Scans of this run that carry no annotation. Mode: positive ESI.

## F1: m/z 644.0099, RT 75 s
[147.0912, 16] [268.1095, 17] [310.1294, 100] [314.1588, 17] [399.1943, 16] [439.2000, 19] [470.1896, 22] [487.2101, 38] [488.2140, 22] [644.0114, 29]

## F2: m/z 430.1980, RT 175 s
[84.0441, 23] [86.0953, 20] [270.1355, 28] [310.1609, 18] [310.6613, 21] [316.1455, 29] [330.1391, 22] [380.6639, 100] [381.1692, 88] [430.1988, 74]

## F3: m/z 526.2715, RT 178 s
[155.0841, 15] [216.1251, 15] [217.1344, 23] [229.1550, 100] [245.1283, 27] [341.1535, 19] [343.1668, 26] [361.1755, 15] [371.1604, 17] [399.2048, 14]

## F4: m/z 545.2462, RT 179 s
[263.1387, 70] [360.1917, 100] [407.6735, 53] [413.6779, 44] [446.6835, 51] [448.6931, 39] [464.2129, 75] [470.2177, 41] [518.2307, 61] [518.7285, 45]

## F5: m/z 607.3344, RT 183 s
[136.0742, 8] [183.1503, 16] [185.1654, 12] [213.0878, 10] [213.1613, 9] [230.1142, 100] [231.1159, 14] [337.2230, 22] [338.2264, 8] [365.2183, 17]

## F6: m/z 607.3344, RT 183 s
[136.0757, 12] [183.1491, 8] [185.1663, 12] [213.0864, 8] [213.1599, 14] [230.1145, 100] [231.1170, 12] [337.2253, 18] [365.2184, 12] [594.3237, 9]

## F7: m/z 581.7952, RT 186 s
[86.0947, 18] [171.1503, 25] [396.2159, 26] [433.1910, 26] [482.7287, 17] [509.2592, 23] [523.7497, 30] [532.2639, 45] [532.7618, 54] [581.7943, 100]

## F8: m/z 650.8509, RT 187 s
[173.1296, 16] [201.1234, 22] [213.0877, 10] [230.1141, 100] [231.1176, 17] [300.1919, 24] [337.2242, 21] [365.2199, 19] [594.3254, 11] [609.3366, 10]

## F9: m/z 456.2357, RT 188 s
[86.0953, 6] [129.1051, 6] [136.0761, 100] [137.0791, 8] [235.1463, 36] [292.1260, 8] [325.1620, 7] [383.2281, 9] [405.2076, 18] [439.1992, 6]

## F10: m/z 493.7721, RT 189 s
[116.0689, 100] [136.0772, 78] [155.0829, 43] [217.1317, 35] [229.1543, 25] [235.1456, 31] [245.1276, 27] [252.1382, 26] [337.2242, 50] [399.2007, 27]

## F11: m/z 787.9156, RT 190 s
[197.1312, 15] [215.1379, 12] [230.1144, 89] [245.1150, 100] [326.1657, 14] [331.1643, 26] [622.3340, 15] [622.8303, 16] [726.4061, 13] [787.9138, 14]

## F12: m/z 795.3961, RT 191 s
[86.0964, 25] [119.0823, 22] [213.1237, 18] [229.1535, 24] [245.1253, 18] [344.1871, 26] [458.2421, 17] [773.3889, 16] [791.3812, 17] [795.3964, 100]

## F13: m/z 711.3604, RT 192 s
[86.0966, 23] [102.0519, 24] [189.0872, 33] [331.1589, 37] [419.2220, 19] [428.2155, 100] [526.2661, 22] [600.3230, 22] [645.3405, 21] [673.3315, 24]

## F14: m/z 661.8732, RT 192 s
[86.0969, 13] [245.1138, 100] [246.1163, 12] [297.1852, 8] [298.1813, 6] [355.1668, 13] [397.2490, 12] [455.2705, 6] [496.3125, 14] [583.3241, 19]

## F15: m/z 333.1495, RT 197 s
[100.0207, 13] [104.9929, 11] [105.0704, 10] [131.0025, 19] [170.0657, 11] [174.0580, 76] [188.0768, 100] [214.9581, 10] [242.0447, 10] [262.9816, 10]

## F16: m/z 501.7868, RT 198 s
[86.0971, 19] [136.0750, 29] [155.0799, 24] [185.1650, 72] [213.1600, 28] [217.1356, 29] [229.1558, 100] [245.1275, 21] [286.1763, 34] [383.2271, 38]

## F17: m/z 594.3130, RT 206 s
[101.0714, 20] [245.1144, 100] [246.1167, 15] [342.1876, 21] [343.1902, 15] [427.2758, 9] [455.2645, 25] [463.2345, 10] [583.3276, 52] [584.3263, 26]

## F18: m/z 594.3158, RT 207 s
[101.0698, 17] [213.1609, 17] [216.1244, 21] [241.1567, 18] [245.1132, 100] [314.1651, 21] [342.1818, 18] [455.2628, 57] [472.2916, 20] [583.3260, 20]

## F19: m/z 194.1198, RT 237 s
[85.0251, 8] [98.0583, 10] [107.0489, 66] [133.0191, 8] [135.0445, 100] [149.0117, 8] [154.0760, 13] [161.9598, 11] [178.0414, 8] [179.0841, 8]

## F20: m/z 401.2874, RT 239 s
[115.9602, 29] [134.9207, 9] [234.0300, 9] [237.0563, 9] [249.1470, 8] [259.0386, 10] [290.9268, 9] [335.1392, 11] [375.0363, 9] [401.2866, 100]

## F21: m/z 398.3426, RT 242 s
[98.9842, 5] [110.9772, 7] [133.9711, 7] [188.9231, 14] [191.9629, 5] [237.0021, 6] [329.0809, 5] [374.9676, 6] [396.3300, 7] [398.3446, 100]

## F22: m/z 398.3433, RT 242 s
[110.0667, 10] [115.9623, 25] [131.0007, 6] [161.9863, 8] [180.9727, 6] [219.0559, 9] [241.0119, 6] [287.9375, 6] [298.9366, 7] [398.3431, 100]

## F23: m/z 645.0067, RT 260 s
[131.0051, 92] [158.9500, 85] [246.8706, 92] [288.9329, 94] [439.1425, 88] [445.0822, 100] [480.8266, 92] [487.7620, 94] [588.4016, 90] [617.8362, 98]

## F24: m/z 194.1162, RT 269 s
[95.0521, 8] [97.9909, 5] [105.0765, 8] [107.0502, 45] [115.0141, 7] [135.0449, 100] [136.0505, 9] [138.9205, 6] [151.0951, 6] [194.1126, 11]

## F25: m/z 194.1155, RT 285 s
[80.9923, 11] [85.9471, 13] [95.0879, 10] [105.0673, 9] [107.0502, 100] [108.0535, 9] [135.0461, 77] [136.0489, 16] [148.9990, 9] [165.0061, 7]

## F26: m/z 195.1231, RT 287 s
[107.0488, 89] [108.0892, 7] [109.0895, 9] [135.0439, 100] [136.0474, 13] [140.9506, 8] [149.0008, 9] [149.1068, 9] [154.0745, 11] [169.1407, 16]

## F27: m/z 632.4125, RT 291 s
[355.2644, 100] [356.2688, 26] [373.2740, 21] [374.2793, 6] [431.2787, 13] [447.2437, 17] [448.2477, 5] [465.2542, 26] [466.2583, 7] [483.2629, 6]

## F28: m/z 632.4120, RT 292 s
[337.2548, 5] [355.2642, 100] [356.2673, 34] [373.2749, 19] [374.2757, 6] [431.2778, 8] [447.2448, 16] [465.2540, 27] [466.2592, 7] [483.2649, 5]

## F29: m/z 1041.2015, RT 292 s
[355.2636, 37] [373.2752, 50] [374.2800, 14] [632.4116, 100] [632.9139, 88] [633.4156, 33] [817.5841, 31] [818.5842, 15] [855.5284, 71] [856.5312, 32]

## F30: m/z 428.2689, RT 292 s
[213.1638, 4] [245.1551, 7] [247.1717, 4] [337.2538, 6] [355.2632, 100] [356.2672, 31] [357.2718, 3] [373.2736, 7] [411.2206, 5]

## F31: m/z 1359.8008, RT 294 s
[855.5278, 100] [856.0276, 4] [856.5305, 60] [857.5356, 18] [858.5334, 4] [1263.8390, 4] [1264.8129, 3]

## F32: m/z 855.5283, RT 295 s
[355.2800, 9] [431.2774, 15] [447.2431, 40] [448.2481, 15] [453.2586, 6] [465.2540, 65] [466.2626, 8] [483.2679, 17] [651.3818, 6] [855.5283, 100]

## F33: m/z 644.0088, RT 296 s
[147.1155, 15] [237.0853, 18] [355.2596, 39] [356.2665, 20] [431.2754, 100] [432.2790, 21] [447.2394, 18] [453.1697, 21] [453.2599, 45] [644.0029, 33]

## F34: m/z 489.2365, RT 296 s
[429.2325, 12] [431.2795, 36] [433.2397, 11] [447.2414, 86] [453.2617, 33] [454.2701, 12] [465.2526, 100] [471.2766, 12] [483.2635, 20] [484.2631, 11]

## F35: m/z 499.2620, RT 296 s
[95.0869, 3] [407.1803, 4] [432.3357, 3] [435.2540, 6] [451.2466, 6] [453.2587, 100] [454.2656, 26] [455.2656, 13] [465.2588, 5] [471.2690, 8]

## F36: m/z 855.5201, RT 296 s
[431.2713, 9] [432.2757, 11] [447.2383, 25] [453.2587, 11] [465.2539, 38] [466.2577, 20] [467.2376, 10] [483.2581, 22] [516.2500, 9] [855.5265, 100]

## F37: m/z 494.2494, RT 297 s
[411.2259, 8] [429.2322, 22] [431.2743, 10] [432.2834, 9] [447.2433, 65] [448.2465, 13] [453.2547, 14] [465.2571, 100] [466.2574, 21] [483.2616, 10]

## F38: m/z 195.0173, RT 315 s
[84.0472, 10] [84.9598, 8] [107.0489, 51] [108.0522, 25] [134.0966, 7] [135.0434, 100] [136.0486, 34] [149.0188, 10] [160.0539, 10] [174.9025, 11]

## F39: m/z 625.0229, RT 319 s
[477.9894, 5] [540.0063, 13] [558.0156, 4] [622.0284, 100] [623.0316, 15]

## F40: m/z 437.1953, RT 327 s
[80.9471, 8] [120.0799, 7] [132.9904, 8] [160.9830, 6] [181.1356, 12] [200.8902, 6] [219.0488, 6] [236.9081, 5] [332.0013, 6] [437.1949, 100]

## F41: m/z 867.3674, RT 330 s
[208.9685, 4] [226.9560, 3] [390.8553, 3] [437.1993, 6] [453.1677, 100] [454.1687, 29] [455.1736, 13] [477.8296, 3] [512.2260, 3] [680.6828, 4]

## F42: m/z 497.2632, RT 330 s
[98.9761, 12] [128.9576, 17] [161.0108, 13] [170.9994, 12] [185.0133, 21] [226.9572, 13] [338.1646, 14] [351.1860, 12] [437.1895, 100] [438.2003, 39]

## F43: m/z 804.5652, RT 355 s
[357.2796, 4] [415.2825, 100] [416.2860, 19] [433.2932, 17] [434.2953, 3] [608.4189, 3]

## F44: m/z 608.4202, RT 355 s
[339.2686, 5] [357.2801, 100] [358.2832, 25] [403.2710, 7] [412.2768, 5] [431.2509, 12] [432.2497, 3] [449.2567, 25] [450.2608, 5] [467.2672, 14]

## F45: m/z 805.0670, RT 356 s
[357.2803, 3] [415.2828, 100] [416.2863, 23] [433.2928, 18] [434.2966, 4] [608.4198, 3]

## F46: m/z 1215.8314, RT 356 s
[431.2562, 6] [437.2636, 6] [823.5391, 100] [824.5421, 54] [825.5453, 15] [829.5556, 11]

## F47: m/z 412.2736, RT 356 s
[135.1159, 8] [195.1386, 5] [215.1809, 10] [221.1528, 7] [243.2156, 9] [247.1679, 7] [275.2027, 6] [357.2793, 100] [358.2824, 18] [395.2351, 5]

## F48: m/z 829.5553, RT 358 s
[415.2801, 4] [437.1898, 17] [437.2652, 100] [438.1931, 11] [438.2694, 44] [439.2738, 4] [468.2786, 6] [757.5201, 7] [758.5175, 8] [829.5591, 11]

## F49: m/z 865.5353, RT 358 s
[80.9458, 29] [373.2782, 8] [433.2715, 6] [437.2658, 26] [438.2664, 10] [473.2436, 100] [474.2371, 44] [475.2390, 58] [823.5161, 7] [824.5554, 9]

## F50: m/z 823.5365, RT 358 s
[357.2766, 12] [431.2530, 33] [431.2710, 40] [437.2660, 44] [449.2587, 54] [450.2590, 25] [467.2654, 32] [468.2673, 16] [627.3956, 11] [823.5427, 100]

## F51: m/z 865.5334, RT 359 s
[80.9480, 27] [82.9448, 11] [437.2601, 11] [463.1229, 8] [473.2403, 100] [474.2468, 21] [475.2333, 24] [476.2411, 19] [816.1933, 8] [824.5322, 9]

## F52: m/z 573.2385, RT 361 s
[225.1544, 11] [260.9250, 12] [271.1251, 11] [302.8842, 13] [366.8853, 12] [413.2320, 14] [437.2643, 100] [438.2665, 47] [449.2565, 25] [549.5392, 12]

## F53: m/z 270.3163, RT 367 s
[84.9595, 11] [107.0855, 10] [119.0887, 12] [131.0824, 6] [170.0937, 8] [172.0902, 9] [186.2237, 31] [187.2260, 9] [188.1142, 7] [270.3175, 100]

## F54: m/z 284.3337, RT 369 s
[85.1013, 9] [109.1030, 10] [111.0811, 12] [126.0396, 9] [126.9246, 9] [149.0113, 13] [149.0638, 10] [199.1236, 12] [201.1645, 9] [284.3305, 100]

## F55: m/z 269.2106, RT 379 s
[84.9604, 38] [85.1006, 41] [109.1022, 38] [133.0651, 47] [186.2240, 100] [187.2240, 31] [220.9058, 37] [267.1035, 39]

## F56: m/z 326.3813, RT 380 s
[123.0463, 8] [161.0631, 5] [163.0282, 6] [177.1637, 7] [186.2196, 23] [214.1154, 7] [227.9652, 5] [250.0347, 6] [280.1076, 6] [326.3784, 100]

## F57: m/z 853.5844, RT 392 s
[185.1195, 11] [235.0931, 15] [366.9646, 13] [422.7187, 15] [456.7776, 12] [465.2414, 12] [514.8892, 19] [651.0065, 15] [773.5930, 13] [853.5858, 100]

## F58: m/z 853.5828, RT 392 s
[174.9511, 18] [200.9491, 14] [226.9520, 33] [310.9258, 17] [378.9131, 41] [464.8614, 12] [514.8936, 13] [584.8318, 12] [666.8504, 17] [853.5860, 100]

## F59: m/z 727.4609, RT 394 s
[140.0672, 15] [184.8929, 21] [185.8891, 13] [321.8736, 14] [353.2466, 11] [388.8514, 11] [407.7473, 12] [459.1860, 11] [543.8790, 11] [727.4590, 100]

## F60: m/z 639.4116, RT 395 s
[90.9779, 5] [200.9529, 15] [206.1222, 9] [262.8653, 5] [328.9169, 7] [390.8431, 5] [523.2615, 5] [606.3876, 5] [636.2989, 5] [639.4087, 100]

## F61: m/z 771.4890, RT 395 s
[149.1282, 10] [158.9617, 30] [226.9532, 46] [307.9832, 10] [362.8518, 18] [430.8435, 16] [436.8715, 9] [438.2157, 12] [454.2709, 10] [771.4840, 100]

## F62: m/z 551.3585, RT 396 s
[128.9534, 8] [200.1057, 5] [226.9497, 7] [280.1620, 5] [352.9206, 4] [417.2394, 4] [437.2583, 5] [465.2618, 4] [529.3326, 5] [551.3562, 100]

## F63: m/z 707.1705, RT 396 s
[101.0609, 9] [158.9648, 11] [179.1247, 11] [232.9113, 11] [264.9248, 14] [310.9331, 11] [437.1849, 9] [442.0048, 10] [573.2554, 10] [707.1747, 100]

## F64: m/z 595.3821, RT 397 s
[109.1005, 4] [184.8912, 9] [200.9565, 4] [243.1183, 3] [252.8772, 20] [345.9473, 3] [347.1733, 3] [534.3386, 3] [592.4169, 4] [595.3785, 100]

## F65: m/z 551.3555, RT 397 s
[137.0622, 5] [156.1383, 4] [174.9548, 4] [193.1849, 4] [298.3516, 4] [415.2804, 4] [425.2216, 7] [538.2299, 5] [548.3354, 5] [551.3587, 100]

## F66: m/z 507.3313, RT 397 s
[104.1060, 6] [111.0426, 6] [174.9572, 5] [184.8907, 7] [200.1036, 7] [329.0994, 7] [390.3975, 5] [504.2977, 7] [505.3444, 6] [507.3279, 100]

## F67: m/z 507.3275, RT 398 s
[123.0236, 9] [137.0214, 11] [138.0549, 12] [184.8906, 11] [243.1201, 15] [363.8356, 10] [377.2471, 10] [411.1010, 11] [420.2550, 11] [507.3321, 100]

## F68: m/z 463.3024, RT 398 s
[90.9762, 13] [111.0422, 10] [184.8805, 9] [185.8843, 9] [216.9966, 10] [236.1168, 11] [252.8733, 13] [260.0600, 9] [321.1648, 10] [463.3044, 100]

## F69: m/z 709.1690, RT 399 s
[200.9481, 22] [226.9509, 24] [232.9217, 15] [280.2314, 13] [371.3091, 13] [566.5581, 15] [706.9692, 15] [707.1665, 100] [707.4763, 24] [709.1640, 51]

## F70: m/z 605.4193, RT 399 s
[90.9752, 13] [158.9651, 16] [200.9520, 100] [226.9611, 13] [311.0512, 10] [345.2171, 10] [367.3011, 13] [397.3008, 9] [561.3707, 13] [605.4164, 47]

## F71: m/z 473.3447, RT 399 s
[149.0942, 5] [164.9033, 6] [164.9251, 6] [175.0757, 5] [200.9521, 23] [285.8640, 5] [295.2128, 5] [415.3100, 6] [456.3561, 6] [473.3430, 100]

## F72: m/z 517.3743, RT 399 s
[111.0722, 10] [184.8914, 8] [226.8829, 8] [246.1067, 8] [316.1951, 11] [389.1996, 8] [453.2584, 9] [459.3212, 10] [514.5047, 8] [517.3765, 100]

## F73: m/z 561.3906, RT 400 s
[123.0821, 8] [128.9533, 10] [150.9389, 8] [217.0815, 8] [336.8939, 8] [383.9058, 10] [394.3570, 8] [411.2635, 8] [547.4199, 11] [561.3984, 100]

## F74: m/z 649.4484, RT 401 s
[90.9815, 5] [174.9517, 12] [264.9253, 4] [296.2906, 4] [312.0723, 6] [388.3057, 5] [424.7607, 5] [425.7825, 7] [590.8681, 5] [649.4465, 100]

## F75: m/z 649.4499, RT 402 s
[132.9870, 8] [158.9801, 10] [176.9680, 7] [184.8870, 9] [200.9510, 8] [226.9506, 9] [252.8749, 10] [399.0674, 11] [437.1455, 7] [649.4532, 100]

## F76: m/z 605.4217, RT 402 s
[90.9769, 7] [132.9885, 7] [200.9527, 64] [226.9545, 12] [230.0023, 6] [339.1507, 9] [370.0827, 7] [384.8378, 6] [603.4030, 7] [605.4263, 100]

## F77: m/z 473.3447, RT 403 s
[149.0575, 4] [184.8890, 6] [200.9514, 15] [201.9584, 4] [213.0562, 8] [226.9583, 5] [241.1460, 4] [268.9679, 4] [437.2697, 5] [473.3444, 100]

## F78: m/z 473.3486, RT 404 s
[107.0853, 12] [200.9505, 58] [226.9573, 12] [229.0020, 13] [234.1092, 7] [339.1484, 10] [418.1370, 7] [456.3506, 10] [471.3242, 11] [473.3451, 100]

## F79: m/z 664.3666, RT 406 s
[90.9773, 7] [158.9647, 18] [226.9516, 8] [252.8755, 8] [252.9677, 6] [253.8767, 8] [320.8689, 13] [322.8741, 6] [547.3183, 6] [664.3712, 100]

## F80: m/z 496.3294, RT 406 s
[90.9758, 15] [158.9648, 100] [184.8895, 11] [226.8772, 19] [226.9498, 81] [346.7860, 10] [361.1155, 13] [493.2767, 54] [494.2823, 28] [496.3346, 42]

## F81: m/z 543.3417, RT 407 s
[200.9529, 71] [221.0453, 11] [226.8764, 16] [256.2679, 26] [311.2901, 11] [407.2401, 100] [408.2501, 31] [476.3001, 11] [540.5298, 10] [543.3418, 55]

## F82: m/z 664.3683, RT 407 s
[83.0617, 18] [128.9546, 36] [176.0627, 17] [200.9542, 64] [226.9539, 20] [248.0897, 17] [252.8787, 40] [447.2884, 23] [546.2970, 20] [664.3702, 100]

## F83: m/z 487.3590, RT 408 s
[90.9783, 11] [123.0804, 3] [158.9664, 9] [176.1390, 4] [228.2321, 8] [252.8727, 4] [308.8371, 4] [417.0991, 4] [485.1113, 13] [487.3612, 100]

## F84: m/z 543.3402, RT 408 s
[158.9608, 10] [184.8879, 18] [200.9532, 68] [284.2960, 18] [311.2915, 11] [407.2415, 100] [408.2486, 11] [476.2962, 45] [487.2841, 17] [543.3417, 73]

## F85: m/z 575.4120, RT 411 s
[184.8864, 6] [200.9517, 14] [206.0846, 6] [373.2308, 6] [514.2171, 8] [529.3833, 7] [531.4444, 6] [544.2714, 6] [573.4888, 7] [575.4152, 100]

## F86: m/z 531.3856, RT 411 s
[90.9760, 8] [123.0409, 3] [132.9864, 4] [158.9631, 12] [258.9249, 4] [283.2644, 7] [370.2166, 4] [514.2952, 3] [529.1694, 4] [531.3866, 100]

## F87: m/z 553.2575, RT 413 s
[157.0708, 5] [174.9592, 6] [232.1393, 5] [298.3496, 6] [419.1902, 13] [488.2909, 6] [550.6311, 51] [551.3577, 5] [551.6376, 33] [553.2541, 100]

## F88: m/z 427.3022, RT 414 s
[90.9756, 84] [129.0962, 9] [158.9652, 82] [163.1456, 8] [184.8884, 10] [203.1432, 12] [226.9534, 17] [301.1405, 9] [425.1970, 9] [427.3042, 100]

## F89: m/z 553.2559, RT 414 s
[90.9758, 8] [158.9643, 3] [190.1658, 3] [284.8116, 3] [311.2835, 3] [419.1809, 7] [420.1841, 7] [550.6277, 42] [551.6270, 19] [553.2560, 100]

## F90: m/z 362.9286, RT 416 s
[90.9770, 100] [114.0006, 4] [158.9638, 24] [160.0338, 4] [182.9713, 7] [184.8889, 7] [226.9491, 4] [233.0644, 4] [295.1152, 5] [361.2704, 11]

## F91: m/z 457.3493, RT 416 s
[132.9836, 5] [139.0735, 6] [184.8935, 5] [186.8786, 5] [252.8810, 20] [329.1761, 4] [353.1947, 5] [372.1546, 5] [375.2454, 6] [457.3536, 100]

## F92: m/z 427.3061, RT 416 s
[90.9771, 58] [158.9647, 100] [165.0461, 11] [184.8913, 35] [189.0179, 17] [226.9536, 18] [251.0945, 10] [302.1439, 13] [425.2833, 22] [427.3028, 75]

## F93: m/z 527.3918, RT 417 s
[90.9755, 4] [158.9632, 12] [184.8871, 13] [252.8759, 5] [308.1196, 4] [469.2218, 4] [486.7310, 4] [525.2931, 5] [525.8513, 4] [527.3914, 100]

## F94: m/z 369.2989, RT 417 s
[84.0817, 10] [101.0746, 11] [119.0872, 10] [140.9570, 10] [163.0997, 10] [173.0889, 9] [184.8920, 19] [245.0201, 9] [279.1173, 12] [369.2998, 100]

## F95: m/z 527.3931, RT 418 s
[158.9672, 8] [184.8958, 5] [190.0088, 4] [200.9540, 6] [226.9533, 4] [252.8768, 8] [283.2656, 5] [525.2832, 5] [525.3518, 4] [527.3903, 100]

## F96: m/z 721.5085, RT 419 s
[158.9657, 25] [174.9526, 29] [175.9580, 10] [242.9417, 13] [310.9244, 9] [311.3124, 7] [378.9158, 8] [446.9104, 6] [587.0262, 8] [721.5022, 100]

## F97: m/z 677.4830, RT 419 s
[90.9764, 6] [158.9668, 8] [190.0609, 5] [200.9521, 100] [201.0113, 5] [201.9574, 6] [234.9148, 5] [336.9332, 24] [675.4353, 16] [677.4790, 89]

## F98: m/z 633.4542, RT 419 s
[90.9767, 11] [140.0753, 4] [158.9656, 36] [184.8918, 6] [226.9515, 100] [266.2764, 5] [303.2112, 5] [362.9389, 5] [536.1907, 4] [633.4529, 92]

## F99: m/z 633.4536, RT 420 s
[90.9758, 10] [158.9642, 28] [165.0574, 5] [184.8899, 8] [200.9539, 4] [226.9512, 60] [296.9046, 5] [362.8550, 7] [362.9296, 4] [633.4556, 100]

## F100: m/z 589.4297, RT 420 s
[90.9759, 7] [154.1133, 7] [158.9669, 5] [184.8890, 12] [252.8754, 15] [279.1573, 5] [320.8557, 7] [407.2482, 6] [587.5451, 5] [589.4280, 100]

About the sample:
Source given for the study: multiple bacteria species
Mass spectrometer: maXis
Study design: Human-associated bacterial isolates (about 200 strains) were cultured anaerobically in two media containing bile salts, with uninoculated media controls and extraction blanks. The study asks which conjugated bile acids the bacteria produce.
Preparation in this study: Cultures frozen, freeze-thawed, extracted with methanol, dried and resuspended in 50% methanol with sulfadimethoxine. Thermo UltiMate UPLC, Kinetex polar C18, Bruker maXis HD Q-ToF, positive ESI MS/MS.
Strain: Peptostreptococcaceae sp. AS15
Extract: methanol
Time: 72 h anaerobic incubation
Material: bacterial culture
Method: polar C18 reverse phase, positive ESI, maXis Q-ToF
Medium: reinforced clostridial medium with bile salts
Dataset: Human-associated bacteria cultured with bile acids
